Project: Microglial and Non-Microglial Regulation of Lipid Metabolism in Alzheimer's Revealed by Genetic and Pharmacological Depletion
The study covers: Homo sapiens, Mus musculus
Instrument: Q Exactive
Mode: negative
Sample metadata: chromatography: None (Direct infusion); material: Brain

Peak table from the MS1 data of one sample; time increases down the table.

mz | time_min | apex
770.565 | 0.81 | 5.5e4
878.493 | 0.81 | 5.4e4
832.539 | 0.81 | 5.3e4
881.513 | 0.81 | 5.3e4
658.523 | 0.81 | 4.2e4
858.551 | 0.81 | 3.9e4
870.618 | 0.81 | 3.8e4
852.838 | 0.81 | 3.4e4
772.581 | 0.81 | 3.3e4
754.512 | 0.81 | 3.2e4
830.624 | 0.81 | 3.1e4
858.654 | 0.81 | 3.1e4
506.322 | 0.81 | 2.9e4
606.886 | 0.81 | 2.7e4
952.928 | 0.81 | 2.7e4
819.571 | 0.81 | 2.7e4
588.501 | 0.81 | 2.7e4
821.606 | 0.81 | 2.3e4
714.504 | 0.81 | 2.1e4
572.478 | 0.81 | 2.0e4
806.566 | 0.82 | 5.3e4
781.557 | 0.82 | 5.2e4
737.532 | 0.82 | 4.8e4
709.454 | 0.82 | 4.8e4
898.504 | 0.82 | 4.4e4
872.590 | 0.82 | 4.3e4
850.567 | 0.82 | 4.0e4
725.432 | 0.82 | 3.6e4
776.495 | 0.82 | 3.3e4
859.522 | 0.82 | 3.1e4
659.516 | 0.82 | 3.1e4
845.543 | 0.82 | 3.0e4
758.566 | 0.82 | 2.4e4
835.571 | 0.82 | 2.3e4
876.619 | 0.83 | 5.9e4
631.504 | 0.83 | 5.9e4
683.467 | 0.83 | 4.9e4
920.842 | 0.83 | 3.9e4
718.534 | 0.83 | 3.4e4
992.919 | 0.83 | 3.2e4
661.532 | 0.83 | 3.2e4
874.649 | 0.83 | 3.1e4
558.330 | 0.83 | 2.9e4
921.925 | 0.83 | 2.8e4
783.567 | 0.83 | 2.5e4
794.493 | 0.83 | 2.3e4
852.548 | 0.83 | 2.2e4
500.275 | 0.84 | 5.9e4
792.564 | 0.84 | 5.3e4
867.545 | 0.84 | 4.8e4
738.444 | 0.84 | 4.3e4
524.296 | 0.84 | 3.3e4
880.534 | 0.84 | 3.1e4
755.497 | 0.84 | 3.1e4
754.439 | 0.84 | 3.0e4
565.366 | 0.84 | 3.0e4
650.400 | 0.84 | 2.9e4
568.265 | 0.84 | 2.9e4
793.545 | 0.84 | 2.7e4
532.295 | 0.84 | 2.7e4
823.527 | 0.84 | 2.4e4
859.554 | 0.84 | 2.4e4
970.917 | 0.85 | 5.6e4
660.539 | 0.85 | 5.6e4
823.559 | 0.85 | 5.5e4
876.583 | 0.85 | 4.7e4
689.482 | 0.85 | 4.2e4
528.306 | 0.85 | 3.9e4
860.552 | 0.85 | 3.7e4
754.549 | 0.85 | 3.6e4
800.561 | 0.85 | 3.2e4
845.606 | 0.85 | 2.6e4
854.514 | 0.85 | 4.4e4
825.500 | 0.85 | 4.1e4
851.609 | 0.85 | 3.3e4
629.544 | 0.85 | 3.2e4
807.569 | 0.85 | 3.1e4
910.550 | 0.85 | 2.5e4
852.502 | 0.86 | 3.0e4
873.636 | 0.86 | 2.5e4
968.939 | 0.86 | 2.4e4
799.528 | 0.86 | 2.3e4
670.939 | 0.87 | 2.4e4
909.544 | 0.88 | 4.4e4
848.517 | 0.88 | 2.4e4
531.302 | 0.88 | 1.9e4
783.510 | 0.88 | 1.7e4
780.552 | 0.89 | 5.7e4
712.437 | 0.89 | 5.5e4
826.576 | 0.89 | 5.0e4
820.602 | 0.89 | 4.0e4
826.532 | 0.89 | 4.0e4
800.517 | 0.89 | 3.7e4
702.541 | 0.89 | 3.3e4
819.547 | 0.89 | 3.0e4
877.626 | 0.89 | 2.9e4
822.629 | 0.89 | 1.9e4
809.562 | 0.90 | 3.4e4
888.932 | 0.90 | 2.6e4
784.522 | 0.90 | 2.5e4
920.609 | 0.90 | 2.4e4
715.564 | 0.90 | 2.3e4
650.400 | 0.90 | 1.9e4
734.458 | 0.90 | 1.7e4
824.517 | 0.91 | 3.6e4
746.555 | 0.91 | 3.4e4
556.314 | 0.91 | 3.2e4
546.311 | 0.91 | 2.6e4
876.549 | 0.91 | 2.3e4
756.419 | 0.91 | 2.2e4
758.530 | 0.91 | 2.0e4
588.953 | 0.92 | 5.2e4
604.948 | 0.92 | 5.1e4
568.966 | 0.92 | 4.5e4
704.941 | 0.92 | 4.2e4
538.956 | 0.92 | 4.0e4
668.960 | 0.92 | 3.4e4
602.968 | 0.92 | 3.3e4
768.953 | 0.92 | 2.4e4
620.942 | 0.92 | 2.2e4
876.625 | 0.92 | 4.9e4
730.562 | 0.92 | 3.7e4
886.504 | 0.92 | 2.5e4
820.509 | 0.92 | 1.9e4
838.627 | 0.93 | 5.6e4
834.568 | 0.93 | 4.0e4
782.507 | 0.93 | 3.8e4
814.517 | 0.93 | 3.3e4
901.540 | 0.93 | 3.1e4
955.926 | 0.93 | 2.3e4
628.380 | 0.93 | 2.1e4
851.611 | 0.94 | 2.5e4
718.526 | 0.95 | 3.3e4
740.515 | 0.95 | 2.5e4
868.540 | 0.96 | 1.8e4
818.484 | 1.02 | 3.5e4
807.502 | 1.03 | 3.4e4
624.353 | 1.03 | 3.1e4
715.564 | 1.03 | 2.9e4
960.930 | 1.03 | 2.5e4
745.414 | 1.04 | 3.4e4
784.440 | 1.05 | 5.5e4
867.517 | 1.05 | 5.0e4
718.462 | 1.05 | 4.7e4
632.507 | 1.05 | 4.5e4
506.286 | 1.05 | 4.4e4
880.532 | 1.05 | 4.3e4
760.546 | 1.05 | 2.6e4
867.666 | 1.05 | 2.5e4
864.501 | 1.05 | 4.5e4
873.636 | 1.05 | 3.6e4
888.932 | 1.05 | 2.5e4
740.424 | 1.06 | 3.5e4
921.925 | 1.06 | 3.1e4
632.445 | 1.07 | 2.9e4
572.478 | 1.09 | 4.4e4
852.838 | 1.09 | 4.0e4
588.473 | 1.09 | 3.8e4
740.514 | 1.09 | 3.3e4
770.425 | 1.09 | 3.1e4
742.937 | 1.10 | 5.9e4
851.588 | 1.10 | 5.7e4
576.951 | 1.10 | 5.5e4
630.537 | 1.10 | 4.7e4
852.934 | 1.10 | 4.7e4
656.572 | 1.10 | 4.2e4
613.089 | 1.10 | 4.0e4
786.847 | 1.10 | 4.0e4
804.934 | 1.12 | 5.5e4
886.919 | 1.12 | 5.2e4
913.576 | 1.13 | 5.9e4
820.639 | 1.13 | 5.6e4
904.650 | 1.13 | 5.6e4
901.540 | 1.13 | 5.4e4
835.572 | 1.13 | 4.6e4
906.666 | 1.13 | 4.0e4
868.945 | 1.13 | 3.2e4
783.567 | 1.14 | 5.5e4
810.595 | 1.14 | 5.1e4
500.252 | 1.14 | 4.7e4
750.480 | 1.14 | 4.5e4
591.399 | 1.15 | 5.9e4
775.931 | 1.15 | 5.7e4
626.947 | 1.15 | 5.3e4
802.494 | 1.15 | 5.0e4
761.528 | 1.15 | 4.2e4
659.516 | 1.16 | 5.0e4
875.653 | 1.16 | 4.8e4
770.424 | 1.17 | 5.8e4
715.565 | 1.19 | 5.7e4
814.718 | 1.19 | 5.4e4
685.587 | 1.19 | 5.1e4
792.932 | 1.19 | 4.4e4
638.949 | 1.19 | 4.2e4
838.517 | 1.19 | 5.2e4
807.674 | 1.19 | 5.2e4
805.530 | 1.21 | 4.3e4
752.531 | 1.21 | 3.0e4
732.551 | 1.23 | 5.9e4
755.497 | 1.23 | 5.6e4
